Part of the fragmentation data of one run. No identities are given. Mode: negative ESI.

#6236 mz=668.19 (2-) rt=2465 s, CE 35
1065.12 ... 100
1066.11 ... 48
270.94 ... 46
1067.10 ... 14
271.96 ... 6
963.09 ... 6
921.11 ... 5
964.24 ... 3
1046.90 ... 3

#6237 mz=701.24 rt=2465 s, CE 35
537.19 ... 100
657.08 ... 55
538.23 ... 29
655.14 ... 24
561.03 ... 20
271.13 ... 18
676.96 ... 17
654.03 ... 16
655.93 ... 14
683.08 ... 12
642.82 ... 11
682.15 ... 11
433.12 ... 10
652.90 ... 10
634.46 ... 9
680.97 ... 7
619.28 ... 7
633.02 ... 7
679.40 ... 6
539.18 ... 6
562.05 ... 6
477.74 ... 6
621.11 ... 6
433.93 ... 5
579.12 ... 5
644.76 ... 5
632.24 ... 4
641.21 ... 4
590.14 ... 4
471.94 ... 4
677.67 ... 4
272.03 ... 4
658.12 ... 3
480.01 ... 3
685.16 ... 3
620.42 ... 3

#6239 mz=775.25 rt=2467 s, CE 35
613.06 ... 100
341.08 ... 10
614.10 ... 6

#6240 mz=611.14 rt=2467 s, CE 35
449.03 ... 100
485.06 ... 63
323.06 ... 40
287.01 ... 27
450.03 ... 19
486.11 ... 13
501.06 ... 8
565.03 ... 4
288.05 ... 4
324.18 ... 3
301.12 ... 3

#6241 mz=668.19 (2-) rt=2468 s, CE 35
1065.11 ... 100
1066.13 ... 47
270.97 ... 45
1067.14 ... 12
963.08 ... 7
921.10 ... 6
272.09 ... 5
1047.06 ... 5
964.20 ... 5

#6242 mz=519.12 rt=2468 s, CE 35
474.95 ... 100
270.99 ... 39
218.92 ... 4

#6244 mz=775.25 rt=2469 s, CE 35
613.00 ... 100
341.06 ... 10
614.04 ... 6

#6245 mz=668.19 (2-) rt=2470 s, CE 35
1065.16 ... 100
1066.11 ... 50
270.98 ... 44
1067.00 ... 11
963.11 ... 8
921.15 ... 7
272.04 ... 5
1046.92 ... 5
964.22 ... 5

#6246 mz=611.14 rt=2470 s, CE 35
323.05 ... 100
449.07 ... 100
485.00 ... 70
287.07 ... 50
450.15 ... 21
501.11 ... 17
324.15 ... 16
486.14 ... 16
300.97 ... 11
288.14 ... 8
474.95 ... 7
221.09 ... 5
563.51 ... 5
593.07 ... 5
565.09 ... 5
567.01 ... 4
177.02 ... 4
502.06 ... 4
565.99 ... 3
285.04 ... 3

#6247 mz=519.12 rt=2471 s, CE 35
475.03 ... 100
270.99 ... 34

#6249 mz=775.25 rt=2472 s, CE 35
613.08 ... 100
341.13 ... 11
614.09 ... 8
611.17 ... 3
729.03 ... 3

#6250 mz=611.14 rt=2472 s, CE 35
323.12 ... 100
449.03 ... 63
287.00 ... 45
485.01 ... 39
501.05 ... 24
324.15 ... 12
449.94 ... 11
564.96 ... 7
288.13 ... 7
486.02 ... 7
300.93 ... 6
593.14 ... 6
474.95 ... 5
221.01 ... 5
502.08 ... 5
567.12 ... 3
588.28 ... 3
299.89 ... 3
476.14 ... 3

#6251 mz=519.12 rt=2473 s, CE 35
474.99 ... 100
270.99 ... 34

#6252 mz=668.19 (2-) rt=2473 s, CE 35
1065.16 ... 100
1066.13 ... 54
271.10 ... 53
1067.25 ... 16
963.10 ... 9
921.14 ... 8
272.07 ... 6
1049.16 ... 5
447.13 ... 5
1046.95 ... 5
922.22 ... 4
964.00 ... 3

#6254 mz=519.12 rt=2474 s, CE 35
474.98 ... 100
271.11 ... 38
476.12 ... 3

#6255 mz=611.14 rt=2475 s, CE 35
323.01 ... 100
449.05 ... 61
286.97 ... 50
485.07 ... 25
500.96 ... 22
324.07 ... 18
301.01 ... 11
450.09 ... 11
475.11 ... 8
288.07 ... 6
562.87 ... 6
593.24 ... 5
564.98 ... 5
531.08 ... 4
176.93 ... 4
486.19 ... 4
565.74 ... 4
271.05 ... 4
221.08 ... 3
501.97 ... 3

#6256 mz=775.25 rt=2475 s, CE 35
613.05 ... 100
614.04 ... 11
340.95 ... 11
729.03 ... 9
731.09 ... 8
271.14 ... 4
727.74 ... 3

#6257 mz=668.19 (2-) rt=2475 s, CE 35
1065.18 ... 100
1066.15 ... 49
271.05 ... 48
1067.09 ... 12
963.02 ... 11
447.08 ... 11
623.15 ... 9
272.07 ... 8
262.09 ... 8
622.22 ... 7
620.95 ... 7
649.07 ... 6
599.56 ... 6
921.62 ... 5
395.16 ... 5
648.05 ... 5
964.19 ... 5
1047.94 ... 4
643.85 ... 4
1049.03 ... 4
586.26 ... 4
598.23 ... 4
505.25 ... 4
605.44 ... 4
465.14 ... 3
625.22 ... 3
448.04 ... 3
1051.24 ... 3
287.09 ... 3

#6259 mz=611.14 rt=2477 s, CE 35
323.06 ... 100
449.01 ... 57
287.02 ... 40
500.96 ... 27
484.98 ... 24
450.04 ... 14
324.02 ... 12
565.04 ... 8
502.10 ... 7
567.00 ... 7
474.84 ... 7
288.02 ... 6
486.10 ... 6
300.96 ... 5
593.09 ... 5
300.00 ... 5
566.01 ... 5
221.10 ... 5
587.67 ... 5
562.92 ... 4
593.99 ... 4
447.22 ... 4
542.01 ... 3
285.10 ... 3
591.08 ... 3

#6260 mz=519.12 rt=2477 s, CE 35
475.04 ... 100
271.10 ... 35
476.07 ... 6
218.85 ... 5
474.12 ... 4
473.15 ... 3

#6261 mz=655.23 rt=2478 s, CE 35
637.04 ... 100
638.03 ... 38
619.08 ... 30
620.07 ... 12
561.09 ... 8
543.10 ... 6
209.05 ... 4
562.07 ... 4

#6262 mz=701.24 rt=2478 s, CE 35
433.08 ... 100
434.12 ... 55
655.02 ... 52
537.15 ... 42
657.17 ... 32
676.84 ... 22
271.09 ... 20
538.15 ... 15
655.83 ... 14
653.05 ... 12
656.45 ... 12
683.23 ... 12
677.68 ... 10
682.32 ... 9
628.54 ... 9
658.04 ... 9
653.96 ... 8
631.20 ... 8
539.13 ... 7
540.10 ... 7
595.06 ... 7
632.52 ... 7
642.67 ... 6
272.14 ... 6
633.35 ... 6
626.00 ... 6
640.80 ... 5
617.55 ... 5
684.15 ... 5
638.74 ... 5
681.00 ... 5
641.95 ... 5
639.36 ... 5
615.09 ... 4
679.32 ... 4
562.99 ... 4

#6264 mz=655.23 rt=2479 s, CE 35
637.07 ... 100
638.13 ... 34
619.12 ... 31
620.20 ... 14
561.07 ... 9
542.92 ... 5
209.05 ... 5

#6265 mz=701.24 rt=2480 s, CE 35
433.09 ... 100
654.99 ... 51
537.05 ... 42
434.21 ... 33
657.04 ... 28
538.25 ... 18
653.47 ... 17
677.84 ... 16
271.18 ... 16
676.99 ... 15
656.14 ... 14
681.10 ... 13
640.50 ... 12
658.11 ... 12
683.29 ... 11
690.61 ... 10
652.64 ... 8
642.83 ... 7
272.06 ... 7
635.04 ... 6
631.93 ... 6
682.29 ... 6
435.09 ... 6
623.37 ... 6
458.11 ... 5
490.89 ... 5
288.91 ... 5
620.59 ... 5
631.13 ... 5
613.96 ... 5
518.96 ... 4
456.91 ... 4
679.52 ... 4
617.81 ... 4
634.18 ... 4
527.36 ... 4

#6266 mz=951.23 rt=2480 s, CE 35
516.98 ... 100
679.01 ... 37
448.97 ... 29
287.04 ... 21
518.08 ... 13
559.02 ... 9
679.99 ... 7
905.11 ... 6
660.93 ... 5
491.06 ... 3
904.34 ... 3
450.03 ... 3

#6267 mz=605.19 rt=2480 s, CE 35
271.02 ... 100
333.08 ... 19
272.09 ... 16
558.97 ... 6
433.00 ... 4
587.07 ... 3

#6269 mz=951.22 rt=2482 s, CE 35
517.02 ... 100
678.98 ... 46
449.00 ... 26
286.99 ... 19
559.01 ... 10
517.96 ... 10
679.96 ... 8
905.07 ... 5
450.09 ... 5
501.02 ... 4
660.99 ... 4
902.83 ... 4
491.06 ... 3

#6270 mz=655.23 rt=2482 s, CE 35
636.98 ... 100
638.13 ... 36
619.07 ... 29
620.18 ... 13
561.03 ... 10
543.19 ... 7
208.90 ... 7

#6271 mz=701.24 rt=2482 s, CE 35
654.94 ... 100
677.56 ... 70
537.14 ... 66
683.75 ... 54
433.14 ... 48
271.17 ... 46
657.13 ... 39
679.18 ... 34
434.09 ... 30
656.12 ... 30
620.73 ... 30
639.04 ... 29
678.30 ... 28
539.27 ... 26
681.00 ... 23
653.49 ... 23
631.80 ... 21
658.16 ... 19
681.94 ... 19
612.97 ... 16
642.94 ... 16
618.40 ... 15
289.05 ... 15
540.26 ... 14
642.18 ... 14
633.14 ... 13
691.59 ... 13
622.11 ... 12
614.38 ... 12
667.05 ... 12
643.63 ... 12
538.16 ... 11
607.20 ... 11
634.04 ... 10
285.00 ... 10
464.23 ... 9

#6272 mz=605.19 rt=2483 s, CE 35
271.01 ... 100
333.08 ... 13
272.01 ... 11
331.01 ... 8
433.10 ... 7
334.11 ... 4
559.02 ... 4
561.03 ... 4

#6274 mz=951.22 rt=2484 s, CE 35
516.99 ... 100
678.98 ... 39
449.02 ... 29
286.95 ... 18
558.96 ... 10
517.92 ... 7
680.09 ... 5
662.98 ... 4
660.94 ... 3
491.00 ... 3
601.04 ... 3
450.09 ... 3

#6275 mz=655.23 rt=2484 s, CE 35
637.02 ... 100
638.12 ... 36
619.08 ... 30
620.13 ... 14
561.06 ... 8
543.12 ... 7
208.96 ... 6
607.88 ... 4
327.98 ... 4

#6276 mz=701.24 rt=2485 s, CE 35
655.07 ... 100
677.09 ... 85
657.12 ... 75
653.77 ... 56
433.03 ... 36
656.08 ... 36
682.05 ... 34
271.14 ... 33
642.66 ... 29
678.03 ... 26
640.97 ... 26
679.70 ... 24
434.19 ... 24
632.98 ... 22
538.22 ... 20
267.21 ... 20
539.30 ... 20
683.33 ... 19
603.12 ... 19
657.97 ... 18
681.27 ... 18
579.03 ... 17
537.42 ... 17
593.34 ... 16
610.87 ... 16
641.89 ... 14
594.84 ... 14
678.81 ... 14
669.95 ... 14
568.27 ... 13
632.08 ... 13
659.09 ... 13
447.27 ... 12
290.13 ... 12
689.97 ... 12
535.71 ... 12

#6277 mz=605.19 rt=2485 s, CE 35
270.98 ... 100
272.06 ... 14
333.06 ... 11
559.00 ... 9
331.00 ... 7
433.09 ... 7
582.06 ... 6
557.92 ... 5
587.97 ... 4
273.14 ... 4
525.09 ... 3

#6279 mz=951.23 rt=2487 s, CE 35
517.02 ... 100
678.96 ... 39
449.04 ... 26
287.02 ... 16
518.07 ... 11
559.00 ... 11
680.06 ... 6
660.96 ... 5
450.05 ... 4
663.13 ... 3

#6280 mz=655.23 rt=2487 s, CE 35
636.99 ... 100
638.15 ... 41
619.08 ... 29
620.07 ... 14
561.07 ... 10
328.08 ... 7
542.95 ... 6
208.92 ... 6
491.25 ... 6
609.10 ... 4
595.90 ... 3
544.07 ... 3
608.12 ... 3

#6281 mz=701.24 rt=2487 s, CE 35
653.53 ... 100
655.19 ... 71
656.95 ... 62
271.17 ... 52
677.47 ... 43
678.73 ... 41
681.38 ... 37
432.98 ... 36
642.87 ... 35
641.06 ... 35
632.01 ... 32
679.41 ... 32
643.77 ... 32
537.05 ... 29
633.45 ... 29
656.16 ... 25
599.26 ... 24
579.25 ... 22
618.25 ... 21
683.30 ... 21
607.06 ... 21
644.66 ... 20
658.24 ... 19
642.06 ... 19
580.10 ... 19
576.71 ... 19
349.43 ... 17
539.09 ... 17
538.16 ... 17
585.13 ... 16
654.36 ... 16
672.30 ... 15
623.30 ... 15
665.30 ... 15
649.54 ... 15
630.86 ... 14

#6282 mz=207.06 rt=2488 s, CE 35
172.95 ... 100
160.96 ... 31
73.87 ... 31
174.01 ... 15
188.98 ... 11
162.85 ... 8
163.84 ... 6

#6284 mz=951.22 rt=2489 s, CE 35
516.91 ... 100
678.98 ... 44
449.07 ... 30
287.07 ... 17
517.96 ... 15
559.02 ... 8
680.06 ... 7
661.03 ... 5
450.07 ... 4
663.03 ... 4
490.91 ... 3

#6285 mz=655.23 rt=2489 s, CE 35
637.07 ... 100
638.12 ... 39
618.99 ... 32
620.09 ... 16
561.02 ... 13
328.01 ... 12
491.11 ... 10
543.01 ... 9
208.99 ... 8
595.87 ... 6
611.08 ... 6
607.92 ... 5
531.08 ... 5
593.23 ... 4
609.04 ... 4
609.99 ... 3
492.21 ... 3
562.07 ... 3

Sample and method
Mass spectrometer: Thermo Scientific LTQ FT
Repository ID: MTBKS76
